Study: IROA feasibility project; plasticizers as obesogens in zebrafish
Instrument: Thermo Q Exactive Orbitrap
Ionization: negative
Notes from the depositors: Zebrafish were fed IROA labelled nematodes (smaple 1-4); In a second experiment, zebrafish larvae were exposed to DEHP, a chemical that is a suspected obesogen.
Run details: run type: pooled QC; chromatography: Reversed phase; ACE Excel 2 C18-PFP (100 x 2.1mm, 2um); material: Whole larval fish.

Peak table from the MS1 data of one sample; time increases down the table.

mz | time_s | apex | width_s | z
318.832 | 37 | 1.1e5 | 1 | -
270.854 | 37 | 9.5e4 | 1 | -
268.857 | 37 | 8.6e4 | 2 | -
270.355 | 37 | 6.5e4 | 2 | -
275.957 | 37 | 5.5e4 | 2 | -
313.844 | 37 | 5.2e4 | 2 | -
356.923 | 37 | 2.2e5 | 1 | 1
278.861 | 37 | 1.8e5 | 2 | -
354.908 | 37 | 1.1e5 | 2 | 1
372.902 | 37 | 1.1e5 | 2 | -
340.945 | 37 | 9.5e4 | 1 | 1
269.362 | 37 | 9.3e4 | 2 | -
312.928 | 37 | 8.4e4 | 1 | -
486.884 | 37 | 8.4e4 | 1 | -
299.367 | 37 | 8.1e4 | 1 | -
338.930 | 37 | 7.1e4 | 1 | -
309.839 | 37 | 5.8e4 | 3 | -
178.978 | 37 | 4.2e5 | 1 | -
224.950 | 37 | 3.3e5 | 1 | 1
238.877 | 37 | 3.0e5 | 1 | -
240.928 | 37 | 2.9e5 | 1 | -
206.972 | 37 | 1.7e5 | 1 | -
440.890 | 37 | 1.4e5 | 1 | -
408.933 | 37 | 1.2e5 | 1 | -
222.935 | 37 | 9.9e4 | 1 | -
284.918 | 37 | 8.7e4 | 1 | -
285.343 | 37 | 7.6e4 | 1 | -
268.940 | 37 | 7.3e4 | 1 | -
192.913 | 37 | 6.8e4 | 1 | -
232.895 | 37 | 6.4e4 | 1 | -
78.958 | 37 | 5.9e4 | 2 | -
229.872 | 37 | 2.1e5 | 1 | -
360.925 | 37 | 1.9e5 | 1 | 1
308.915 | 37 | 1.8e5 | 1 | -
492.898 | 37 | 1.1e5 | 1 | -
560.890 | 37 | 9.1e4 | 1 | -
240.885 | 37 | 8.8e4 | 1 | -
270.867 | 37 | 8.3e4 | 1 | -
217.882 | 37 | 8.2e4 | 1 | -
476.921 | 37 | 7.0e4 | 1 | -
238.891 | 37 | 6.1e4 | 1 | -
209.893 | 37 | 6.0e4 | 1 | -
84.990 | 37 | 2.9e5 | 2 | -
128.980 | 37 | 1.5e5 | 2 | -
444.889 | 37 | 1.0e5 | 1 | -
428.912 | 37 | 8.6e4 | 1 | -
564.885 | 37 | 6.6e4 | 1 | -
496.900 | 37 | 6.5e4 | 1 | -
424.921 | 38 | 4.3e5 | 1 | -
430.928 | 38 | 3.3e5 | 2 | 1
290.935 | 38 | 3.3e5 | 2 | -
514.895 | 38 | 3.0e5 | 2 | -
498.915 | 38 | 2.7e5 | 2 | -
224.963 | 38 | 2.4e5 | 2 | -
582.884 | 38 | 2.1e5 | 2 | -
566.901 | 38 | 2.1e5 | 2 | 1
358.922 | 38 | 1.8e5 | 2 | -
268.953 | 38 | 1.8e5 | 2 | -
650.870 | 38 | 1.7e5 | 2 | -
380.903 | 38 | 1.6e5 | 2 | -
634.887 | 38 | 1.4e5 | 2 | 1
718.858 | 38 | 1.2e5 | 2 | -
786.843 | 38 | 1.2e5 | 2 | -
702.879 | 38 | 1.2e5 | 1 | -
770.870 | 38 | 6.4e4 | 1 | -
854.827 | 38 | 9.2e4 | 2 | -
755.858 | 38 | 8.7e4 | 1 | -
720.846 | 38 | 7.5e4 | 2 | 1
789.848 | 38 | 6.3e4 | 1 | -
734.829 | 38 | 5.8e4 | 2 | -
155.991 | 38 | 5.2e4 | 2 | -
722.860 | 38 | 1.1e5 | 1 | 1
790.849 | 38 | 1.0e5 | 1 | 1
858.834 | 38 | 9.0e4 | 1 | -
823.848 | 38 | 5.0e4 | 1 | -
598.857 | 38 | 5.0e4 | 1 | -
334.924 | 38 | 2.3e5 | 2 | -
208.937 | 38 | 1.2e5 | 1 | -
670.844 | 38 | 8.9e4 | 2 | -
298.906 | 38 | 6.6e4 | 1 | -
857.835 | 38 | 6.6e4 | 1 | -
788.835 | 38 | 6.4e4 | 1 | -
926.815 | 38 | 6.1e4 | 1 | -
856.822 | 38 | 5.5e4 | 1 | -
388.876 | 38 | 5.2e4 | 1 | -
514.861 | 38 | 5.0e4 | 2 | -
322.903 | 38 | 4.5e5 | 1 | 1
390.893 | 38 | 3.8e5 | 1 | -
458.880 | 38 | 2.8e5 | 1 | -
526.868 | 38 | 2.2e5 | 1 | -
730.832 | 38 | 1.4e5 | 1 | -
516.877 | 38 | 1.0e5 | 2 | 1
584.868 | 38 | 1.0e5 | 2 | 1
270.890 | 38 | 9.7e4 | 1 | -
406.866 | 38 | 9.3e4 | 1 | -
542.839 | 38 | 8.1e4 | 1 | -
746.803 | 38 | 7.3e4 | 1 | -
232.934 | 38 | 7.1e4 | 1 | -
666.840 | 38 | 6.0e4 | 1 | -
894.846 | 38 | 5.6e4 | 1 | -
